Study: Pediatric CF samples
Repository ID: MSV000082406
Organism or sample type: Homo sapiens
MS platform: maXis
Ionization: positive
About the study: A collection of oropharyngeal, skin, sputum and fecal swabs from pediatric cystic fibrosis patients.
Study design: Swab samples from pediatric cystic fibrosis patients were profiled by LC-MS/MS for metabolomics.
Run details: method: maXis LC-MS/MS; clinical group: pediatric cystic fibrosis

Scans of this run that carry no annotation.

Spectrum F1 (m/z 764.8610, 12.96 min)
peak_mz = [115.0744,117.0900,157.1186,175.1332,186.1245,233.1737,244.1602,247.8257,291.2140,380.2461,389.2466,409.7711,438.2800,447.2998,467.3072,467.8074,496.8313,505.3291,563.3782,612.4127,621.4170,622.4144,679.4571,737.5120,738.5016,761.5659,762.5474,764.8560];
rel_int = [30,48,31,59,48,72,29,25,35,35,51,38,48,33,52,29,24,56,40,23,62,27,52,28,27,35,50,100];

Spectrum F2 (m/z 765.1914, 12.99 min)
peak_mz = [115.0764,117.0912,157.1215,175.1323,177.1173,233.1741,244.1663,273.1871,379.2400,380.2467,389.2532,438.2779,438.7805,447.2993,467.3080,467.8130,468.3035,497.3253,505.3364,506.3404,525.3408,525.8533,563.3699,622.4165,737.5029,762.5795,762.8624,763.5806];
rel_int = [34,77,64,42,34,64,40,32,39,60,81,47,40,57,38,41,45,40,100,39,43,35,67,60,47,37,40,77];

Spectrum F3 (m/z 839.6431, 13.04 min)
peak_mz = [87.0450,90.9767,109.1014,158.9621,163.1107,165.1320,175.1302,177.1611,215.1803,221.1463,227.1955,233.1742,241.1414,267.1605,267.1821,269.2558,311.2924,312.3012,313.2555,326.2135,413.3732,485.3315,701.5674,769.5984,835.6811,836.7275,837.6359,839.6549];
rel_int = [13,15,13,13,13,17,27,15,13,13,12,14,15,15,18,13,78,14,13,12,14,16,17,15,19,13,25,100];

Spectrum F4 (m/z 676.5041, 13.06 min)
peak_mz = [117.0921,157.1235,337.1035,365.1347,366.1394,673.5397];
rel_int = [4,3,46,100,10,3];

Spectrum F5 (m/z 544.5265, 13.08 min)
peak_mz = [90.9796,109.1049,142.9844,148.9779,162.9969,199.1392,202.9741,208.8850,255.2394,256.2377,257.0004,262.2549,273.0839,283.2628,284.2610,337.1015,338.0999,339.1360,343.1295,372.2389,400.0374];
rel_int = [7,11,5,7,8,7,9,5,7,5,9,6,6,100,26,39,7,5,6,7,6];

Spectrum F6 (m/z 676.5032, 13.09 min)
peak_mz = [117.0904,337.1038,338.1081,365.1355,366.1370];
rel_int = [4,48,6,100,12];

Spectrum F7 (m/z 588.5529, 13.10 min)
peak_mz = [131.0597,158.9633,161.1331,176.1180,178.9739,218.9208,235.1347,241.1540,247.1407,262.2477,281.2466,283.2598,284.2668,285.2700,309.2759,310.2845,586.4233,586.4987,586.5548,586.9169];
rel_int = [5,5,5,5,8,7,4,6,9,7,8,100,14,8,25,6,7,11,5,9];

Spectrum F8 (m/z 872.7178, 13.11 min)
peak_mz = [95.0901,117.0894,125.0948,133.0987,151.1450,179.1695,186.1179,220.1203,226.9476,227.1773,229.1889,231.1751,237.1650,239.2830,291.2678,309.2795,310.2752,355.2701,422.3675,447.3756,504.4112,525.4376,687.4814,711.5272,868.6281,869.6556,870.5861,872.7079];
rel_int = [8,7,9,9,6,6,7,6,7,5,5,6,6,6,6,100,28,7,5,7,5,9,6,6,5,12,5,18];

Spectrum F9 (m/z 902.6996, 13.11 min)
peak_mz = [127.1129,133.1063,187.1452,200.9523,207.1006,211.1427,216.9306,226.9507,269.2129,283.0666,283.2598,338.1158,347.2308,365.1400,422.9068,437.3037,463.3714,587.5410,612.3741,617.3950,725.6406,838.6335,839.6742,899.5829,899.7308,900.6867,900.7371,902.6983];
rel_int = [21,20,21,21,20,20,22,36,26,23,51,26,21,21,22,20,31,25,22,21,29,50,21,27,31,34,53,100];

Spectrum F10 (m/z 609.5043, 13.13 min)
peak_mz = [90.9748,97.0988,101.0591,109.1014,119.0886,141.1260,207.2034,216.9223,226.9498,262.2497,280.2601,283.2591,284.8094,296.1477,336.9365,337.1031,365.1331,373.1770,421.2444,557.4365,575.3963,583.8979,603.4072,607.4235,607.4842,607.5251,607.9147,609.5066];
rel_int = [3,3,3,3,3,4,3,3,3,4,3,3,3,3,3,8,5,3,3,4,3,3,3,4,7,13,3,100];

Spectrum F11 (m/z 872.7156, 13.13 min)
peak_mz = [109.1043,117.0904,119.0851,161.1294,175.1206,183.1056,206.1264,209.1279,218.9212,219.1748,226.9564,275.1941,277.1714,309.2776,310.2792,338.1039,397.3522,430.9064,464.9004,507.3777,527.4667,540.3425,559.5240,571.3909,747.5199,868.6982,869.6450,872.7106];
rel_int = [9,7,5,5,5,5,5,6,6,6,8,5,6,100,21,14,6,9,6,5,6,5,12,5,6,9,10,15];

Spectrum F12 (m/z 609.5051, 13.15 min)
peak_mz = [111.1150,123.1137,158.9634,184.8884,190.0170,200.9564,229.0831,254.1940,267.1191,267.1632,268.1809,283.2668,292.1281,293.1412,307.2669,320.8617,321.8767,337.0892,337.1276,338.9407,357.0811,365.1301,366.1072,405.0805,607.4689,607.5210,607.8813,609.5141];
rel_int = [12,6,13,13,7,6,7,7,9,9,7,9,8,9,7,11,6,8,9,7,8,17,9,7,11,12,6,100];

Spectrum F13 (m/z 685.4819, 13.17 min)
peak_mz = [115.0747,117.0913,157.1216,175.1314,186.1230,215.1435,233.1756,273.1842,291.2159,302.2031,313.1988,331.2073,371.2399,389.2471,409.2684,429.2844,438.2872,447.2924,467.3069,496.3307,503.3320,505.3293,554.3834,563.3738,621.4165,622.4225,679.4569,680.4562];
rel_int = [36,76,70,100,75,55,94,45,50,24,19,31,19,79,34,19,47,85,46,24,21,63,21,50,75,21,63,37];

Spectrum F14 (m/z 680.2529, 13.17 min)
peak_mz = [337.1035,338.1046,365.1339,366.1378,367.1405,447.2912];
rel_int = [50,11,100,22,3,3];

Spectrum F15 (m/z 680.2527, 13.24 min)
peak_mz = [337.1031,338.1056,365.1345,366.1372,367.1390];
rel_int = [38,12,100,26,5];

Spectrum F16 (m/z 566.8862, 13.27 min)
peak_mz = [90.9776,91.9828,124.0837,146.9780,158.9641,172.0862,200.9506,226.9497,227.9541,230.9860,255.0775,256.1091,262.2559,296.9124,300.8933,300.9221,302.9901,309.2796,337.1001,341.2014,365.1325,365.9395,374.8867,526.2601,534.4655,538.3405,564.4587];
rel_int = [8,6,6,5,75,6,7,100,8,6,6,6,8,5,7,5,5,5,22,8,11,7,6,8,5,5,6];

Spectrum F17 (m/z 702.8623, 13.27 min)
peak_mz = [98.9875,115.0749,133.0846,135.1188,146.1135,149.1343,158.9615,163.0719,179.1894,184.0736,185.0792,226.9501,266.2831,270.9912,279.2666,295.9364,300.2898,337.2684,338.2822,339.2877,340.2938,362.9336,364.2511,365.1021,365.1346,430.9119,500.1783,563.5065];
rel_int = [13,12,6,7,6,7,8,11,7,100,16,79,8,6,10,7,6,25,6,43,16,19,11,7,51,15,6,7];

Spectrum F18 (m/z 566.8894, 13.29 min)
peak_mz = [123.0753,158.9659,223.1292,226.9493,251.1281,253.1078,253.1286,300.8994,325.2051,326.1989,338.1073,366.9828,433.0042,478.3423,498.8644];
rel_int = [7,35,9,100,7,8,5,7,9,8,19,5,5,5,4];

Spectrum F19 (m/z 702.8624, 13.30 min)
peak_mz = [96.0891,106.9585,115.0755,158.9644,163.0482,163.0759,184.0728,192.1376,224.9357,226.9507,237.1891,253.8736,279.2675,332.9554,337.0990,337.2736,338.2695,339.2884,340.2891,360.1567,362.9282,363.9319,364.2511,365.1375,367.2745,430.9121,447.2810,489.3423];
rel_int = [5,5,5,5,6,6,100,6,5,47,5,5,6,5,6,19,6,31,12,6,11,6,7,55,6,7,6,5];

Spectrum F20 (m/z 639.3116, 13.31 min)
peak_mz = [183.1216,216.9302,226.9520,232.9128,238.9119,254.8942,265.1705,292.8591,295.1456,297.1685,300.8140,323.1749,325.1958,326.1960,337.0411,337.1057,338.1069,339.1061,362.9315,365.0311,365.1295,426.8191,434.7902,436.8717,442.8724,455.9047,474.8229,590.3217];
rel_int = [6,8,6,9,6,7,7,6,8,7,7,7,100,10,11,56,35,6,6,6,10,8,10,10,7,6,9,8];

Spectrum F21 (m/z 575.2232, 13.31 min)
peak_mz = [164.9174,231.1463,233.0739,238.9024,243.0981,261.1085,300.8963,325.2029,337.0125,337.1035,338.1077,339.1246,359.0102,365.1353,366.1396,383.8723,409.7655,470.1147,496.8277,525.1312,554.2370,564.7405];
rel_int = [4,4,4,3,5,44,5,4,4,100,19,8,4,43,14,3,4,5,4,4,5,3];

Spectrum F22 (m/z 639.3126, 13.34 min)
peak_mz = [178.9587,184.0790,220.9370,222.9858,249.0934,298.1319,314.9373,325.1982,326.2017,337.1015,338.1035,339.1134,339.2861,347.1876,364.8906,366.1350,375.2796,408.3831,410.7966,445.1603,450.3021,482.7950,580.8024];
rel_int = [7,4,5,4,5,7,4,100,20,41,14,7,4,6,4,5,4,5,5,4,4,4,4];

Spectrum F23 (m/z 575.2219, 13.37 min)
peak_mz = [148.1240,205.0304,213.1634,214.9189,250.9496,261.1106,291.0086,297.3307,303.1151,328.8317,337.0616,337.1040,338.1041,350.8304,354.9322,365.1315,365.1727,366.1374,411.1182,415.1372,417.0908,433.2676,470.1790,476.8465,498.9277,506.2318,507.8206,540.7315];
rel_int = [5,6,5,6,5,52,5,6,5,6,5,100,12,4,5,51,6,7,5,4,6,4,7,6,5,6,5,6];

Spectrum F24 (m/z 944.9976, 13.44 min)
peak_mz = [115.0766,131.0464,133.0863,167.1095,205.1302,263.1365,291.9685,334.9362,353.2066,353.9041,402.8168,450.2341,467.1389,470.7968,475.2809,479.9770,495.7741,507.8452,561.3157,642.7783,679.4072,700.4086,701.9390,746.9488,853.4943,879.6965,884.0364,944.9996];
rel_int = [14,22,16,15,14,14,12,14,25,12,13,18,13,13,14,16,17,13,13,16,13,24,21,16,22,18,24,100];

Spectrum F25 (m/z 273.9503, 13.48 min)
peak_mz = [84.9599,96.9273,137.0979,140.9094,144.8943,148.0920,148.9366,156.8916,156.9278,158.9243,159.9210,174.9800,176.9345,177.9307,178.9336,181.0827,183.9300,183.9495,188.9551,190.0910,192.9505,194.9405,195.9409,196.8505,196.9419,204.8893,213.9618,215.9677];
rel_int = [9,7,7,25,7,7,9,8,8,32,12,9,37,17,11,9,10,8,7,9,12,100,19,9,13,8,7,10];

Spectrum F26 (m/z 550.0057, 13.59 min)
peak_mz = [105.0405,115.9586,129.9813,133.9707,337.1009,338.1109,339.1096,365.1361,372.8236,383.0990,398.9287,399.0714,401.0792,431.4878,436.9700,452.9783,457.3131,468.1491,472.9814,478.4694,485.7993,508.1965,510.5020,527.0092,527.4854,530.0035,536.9986,538.2690];
rel_int = [7,12,10,28,100,12,8,12,11,12,7,11,9,9,7,10,11,7,9,10,11,10,8,22,8,11,11,8];

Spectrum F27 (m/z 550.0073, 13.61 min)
peak_mz = [115.9611,131.9732,133.9730,151.9756,209.1260,233.0798,337.1043,337.3083,338.1063,365.1421,375.4575,385.1070,399.0707,413.9884,419.8232,442.4622,451.4009,478.8414,504.9951,508.9775,510.0049,511.7421,513.0479,518.0005,520.2649,522.7877,526.9891,541.8685];
rel_int = [11,15,20,7,6,14,100,6,34,7,6,9,11,8,6,8,7,6,6,17,6,8,7,6,7,6,8,8];

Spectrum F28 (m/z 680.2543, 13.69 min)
peak_mz = [146.0701,251.0543,306.8546,337.1024,338.1084,365.1356,365.2182,366.1391,372.0834,402.8717,422.9827,430.7844,437.0918,474.8188,482.7405,494.7063,511.0948,512.9079,561.8018,562.9827,570.7104,572.7863,601.1276,630.9171,631.7235];
rel_int = [3,5,4,73,16,100,5,36,3,4,3,4,3,4,4,3,3,4,3,3,4,4,5,3,4];

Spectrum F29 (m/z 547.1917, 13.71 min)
peak_mz = [133.9689,184.9580,233.0807,283.0331,329.1039,333.8787,337.1031,338.1096,386.9061,399.0810,402.0739,417.0886,418.8705,430.7333,438.9875,441.8580,469.8344,471.7471,473.4940,480.0435,490.7904,492.1289,509.4642,514.7226,518.9980,526.9747,527.9875,532.7724];
rel_int = [13,6,21,6,5,9,100,20,5,7,5,7,5,5,5,6,5,5,6,8,7,6,11,6,10,11,5,9];

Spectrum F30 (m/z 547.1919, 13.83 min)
peak_mz = [133.9710,151.9803,233.0758,234.0763,235.0496,261.1110,262.1201,270.9566,272.8420,334.0025,337.1044,337.8031,338.1069,339.1233,379.8831,383.0902,390.9609,399.0786,400.9904,424.0688,434.7882,436.8172,447.8104,453.0785,459.8610,489.7197,491.7810,529.2804];
rel_int = [9,8,9,3,4,5,5,4,4,5,100,4,21,3,4,3,4,6,4,6,6,4,5,5,3,3,4,3];

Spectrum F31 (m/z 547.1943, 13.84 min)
peak_mz = [124.0908,151.9903,233.0759,270.0313,305.8958,337.1030,338.1109,342.9307,347.0241,350.7857,359.9217,372.0829,374.7972,378.7910,396.2228,399.0703,407.0677,416.7757,418.9015,433.9333,434.9148,457.7510,467.8254,495.1795,508.7639];
rel_int = [4,5,13,3,3,100,29,7,4,5,3,5,4,4,4,4,4,3,5,4,4,5,4,4,4];
